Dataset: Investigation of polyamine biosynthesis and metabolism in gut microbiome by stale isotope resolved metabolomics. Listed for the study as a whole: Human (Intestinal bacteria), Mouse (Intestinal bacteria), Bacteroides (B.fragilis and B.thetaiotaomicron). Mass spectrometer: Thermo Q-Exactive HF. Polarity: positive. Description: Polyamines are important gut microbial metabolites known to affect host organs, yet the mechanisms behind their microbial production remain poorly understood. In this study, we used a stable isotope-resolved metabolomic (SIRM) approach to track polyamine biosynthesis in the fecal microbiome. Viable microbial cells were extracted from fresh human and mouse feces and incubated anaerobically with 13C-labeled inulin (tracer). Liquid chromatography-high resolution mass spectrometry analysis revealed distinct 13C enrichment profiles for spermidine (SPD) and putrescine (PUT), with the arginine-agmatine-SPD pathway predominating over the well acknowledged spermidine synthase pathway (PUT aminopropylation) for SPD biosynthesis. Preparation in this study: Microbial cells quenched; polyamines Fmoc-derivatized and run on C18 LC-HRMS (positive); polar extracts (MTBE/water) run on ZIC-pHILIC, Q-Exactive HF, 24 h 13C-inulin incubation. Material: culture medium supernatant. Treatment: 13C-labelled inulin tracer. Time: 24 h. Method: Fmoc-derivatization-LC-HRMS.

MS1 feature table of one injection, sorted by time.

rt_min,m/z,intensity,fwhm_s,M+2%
12.14,102.128,2.6e6,1,-
12.14,88.113,2.3e6,4,-
12.14,114.092,9.6e5,10,-
12.16,102.128,2.6e6,3,-
12.20,102.128,2.6e6,3,-
12.20,80.050,1.1e6,12,-
12.22,88.113,2.5e6,3,-
12.25,102.128,2.5e6,4,-
12.28,88.113,2.5e6,4,-
12.28,130.120,9.4e5,1,-
12.29,80.050,1.1e6,2,-
12.30,275.258,5.1e5,10,-
12.31,102.128,2.5e6,5,-
12.41,88.113,2.7e6,8,-
12.41,102.128,2.7e6,2,-
12.41,371.101,5.1e5,9,20
12.42,131.156,1.6e6,3,-
12.42,114.092,1.3e6,13,-
12.43,107.049,1.5e6,7,-
12.44,102.128,3.0e6,3,-
12.45,88.113,2.5e6,1,-
12.45,131.156,1.5e6,4,-
12.46,130.154,3.0e6,6,-
12.46,107.049,1.4e6,2,-
12.48,114.092,1.1e6,2,-
12.49,102.128,2.9e6,2,-
12.49,107.049,1.4e6,8,-
12.52,131.156,1.5e6,7,-
12.52,114.092,1.2e6,6,-
12.53,101.060,7.7e5,78,-
12.54,80.050,1.5e6,15,-
12.56,88.113,2.9e6,2,-
12.59,88.113,2.6e6,1,-
12.62,131.156,1.6e6,7,-
12.62,88.113,2.7e6,5,-
12.65,102.128,2.9e6,2,-
12.66,101.071,6.5e5,40,-
12.68,88.113,2.9e6,4,-
12.69,80.050,1.5e6,9,-
12.69,114.092,1.2e6,23,-
12.71,130.119,1.3e6,2,-
12.73,130.199,1.3e6,6,-
12.73,88.113,2.8e6,2,-
12.74,131.157,1.2e6,2,-
12.79,130.200,1.0e6,3,-
12.79,130.120,8.3e5,1,-
12.80,88.113,2.7e6,1,-
12.80,102.128,3.1e6,7,-
12.80,438.378,5.4e5,13,-
12.82,130.168,7.2e5,4,-
12.82,130.198,1.1e6,4,-
12.86,80.050,1.4e6,6,-
12.90,131.156,1.6e6,8,-
12.92,88.113,2.9e6,8,-
12.94,100.076,5.8e5,143,-
12.96,107.049,1.0e6,2,-
12.97,88.113,3.0e6,8,-
13.01,114.092,1.0e6,3,-
13.04,130.199,1.3e6,3,-
13.05,102.128,2.8e6,1,-
13.05,130.118,9.7e5,2,-
13.08,88.113,2.9e6,6,-
13.08,114.092,1.3e6,12,-
13.09,80.050,1.4e6,13,-
13.16,88.113,2.7e6,1,-
13.18,131.156,1.5e6,3,-
13.19,88.113,2.9e6,3,-
13.22,131.156,1.7e6,3,-
13.25,80.050,1.4e6,4,-
13.28,80.050,1.3e6,1,-
13.30,130.119,1.2e6,2,-
13.34,80.050,1.4e6,13,-
13.34,130.120,1.3e6,4,-
13.41,130.199,1.2e6,8,-
13.44,131.156,1.7e6,5,-
13.48,114.092,1.1e6,5,-
13.50,131.156,1.6e6,4,-
13.50,130.168,6.1e5,11,-
13.52,131.157,1.4e6,2,-
13.55,80.050,1.4e6,4,-
13.58,88.113,3.0e6,4,-
13.58,114.092,1.0e6,4,-
13.61,130.120,1.3e6,2,-
13.62,114.092,1.2e6,5,-
13.64,279.231,7.5e5,47,-
13.66,131.166,7.5e5,3,-
13.66,88.113,3.0e6,5,-
13.68,131.157,1.5e6,2,-
13.69,131.156,1.5e6,3,-
13.74,88.113,2.7e6,2,-
13.77,333.299,5.5e5,9,-
13.78,80.050,1.4e6,9,-
13.80,131.157,1.5e6,3,-
13.80,130.199,1.2e6,6,-
13.83,131.156,1.5e6,3,-
13.83,130.118,1.1e6,3,-
13.84,114.092,1.1e6,12,-
13.84,88.113,2.8e6,3,-
13.84,130.200,1.2e6,2,-
13.86,391.283,1.2e6,21,-
13.87,131.156,1.6e6,3,-
13.93,131.156,1.5e6,3,-
13.96,132.165,1.9e6,349,-
13.96,371.100,6.4e5,10,-
13.98,131.156,1.6e6,5,-
13.98,130.197,7.5e5,2,-
13.99,130.120,1.3e6,5,-
14.06,88.113,3.0e6,3,-
14.08,80.050,1.5e6,29,-
14.08,114.092,1.0e6,16,-
14.13,88.113,3.1e6,5,-
14.17,130.120,1.2e6,3,-
14.23,131.156,1.7e6,14,-
14.26,130.120,1.1e6,6,-
14.29,131.156,1.7e6,4,-
14.29,339.345,7.7e5,19,-
14.34,130.198,1.3e6,3,-
14.36,130.119,1.2e6,2,-
14.37,88.113,3.0e6,2,-
14.38,80.050,1.3e6,12,-
14.40,114.092,9.9e5,7,-
14.41,130.118,1.2e6,3,-
14.47,88.113,2.9e6,6,-
14.51,88.113,2.9e6,2,-
14.52,131.156,1.6e6,4,-
14.54,102.128,2.9e6,4,-
14.57,88.113,2.6e6,1,-
14.66,130.121,5.3e5,1,-
14.68,130.119,1.1e6,2,-
14.70,130.119,1.3e6,2,-
14.70,130.200,8.8e5,1,-
14.70,131.156,1.6e6,6,-
14.71,88.113,2.9e6,2,-
14.72,130.199,1.3e6,3,-
14.73,88.113,2.9e6,5,-
14.73,130.118,8.4e5,2,-
14.75,130.120,9.5e5,2,-
14.76,130.200,1.1e6,3,-
14.77,131.156,1.5e6,5,-
14.80,128.143,9.5e5,205,-
14.80,80.050,1.5e6,11,-
14.80,114.092,1.1e6,4,-
14.83,131.156,1.7e6,2,-
14.85,131.156,1.4e6,1,-
14.86,131.156,1.5e6,2,-
14.89,130.122,5.3e5,2,-
14.90,130.199,1.2e6,6,-
14.91,88.113,2.9e6,2,-
14.92,130.118,1.1e6,2,-
14.93,576.498,6.8e5,33,-
14.93,88.113,3.1e6,1,-
14.93,131.156,1.8e6,2,-
14.93,130.120,1.1e6,2,-
14.99,131.157,1.2e6,2,-
15.00,130.120,1.2e6,4,-
15.01,130.198,7.7e5,1,-
15.02,131.156,1.6e6,2,-
15.04,130.118,1.1e6,2,-
15.06,130.200,9.8e5,3,-
15.07,130.169,6.0e5,4,-
15.07,130.120,1.4e6,2,-
15.08,131.156,1.7e6,6,-
15.08,130.118,1.2e6,3,-
15.10,130.198,1.2e6,4,-
15.12,80.050,1.4e6,5,-
15.12,130.120,1.3e6,5,-
15.15,88.113,2.9e6,5,-
15.16,131.156,1.5e6,5,-
15.22,131.156,1.6e6,7,-
15.23,114.092,1.2e6,33,-
15.28,389.362,7.3e5,18,-
15.28,88.113,3.0e6,3,-
15.28,124.087,2.0e6,219,-
15.37,131.156,1.8e6,2,-
15.39,131.156,1.6e6,3,-
15.42,130.155,2.6e6,2,-
15.43,130.198,1.4e6,5,-
15.44,80.050,1.4e6,39,-
15.45,131.156,1.6e6,3,-
15.46,114.092,1.0e6,6,-
15.55,88.113,2.9e6,2,-
15.55,131.156,1.6e6,5,-
15.57,130.199,1.3e6,3,-
15.62,88.113,3.0e6,6,-
15.62,131.156,1.7e6,5,-
15.62,101.071,9.0e5,182,-
15.65,130.170,5.0e5,2,-
15.66,114.092,1.1e6,9,-
15.71,131.156,1.5e6,3,-
15.73,88.113,2.9e6,1,-
15.75,88.113,3.0e6,3,-
15.80,130.119,1.3e6,5,-
15.81,130.200,1.2e6,1,-
15.82,130.120,9.1e5,2,-
15.83,131.156,1.7e6,6,-
15.84,100.076,5.3e5,110,-
15.86,130.119,1.2e6,3,-
15.88,130.120,1.0e6,3,-
15.90,88.113,2.9e6,4,-
15.92,131.156,1.6e6,3,-
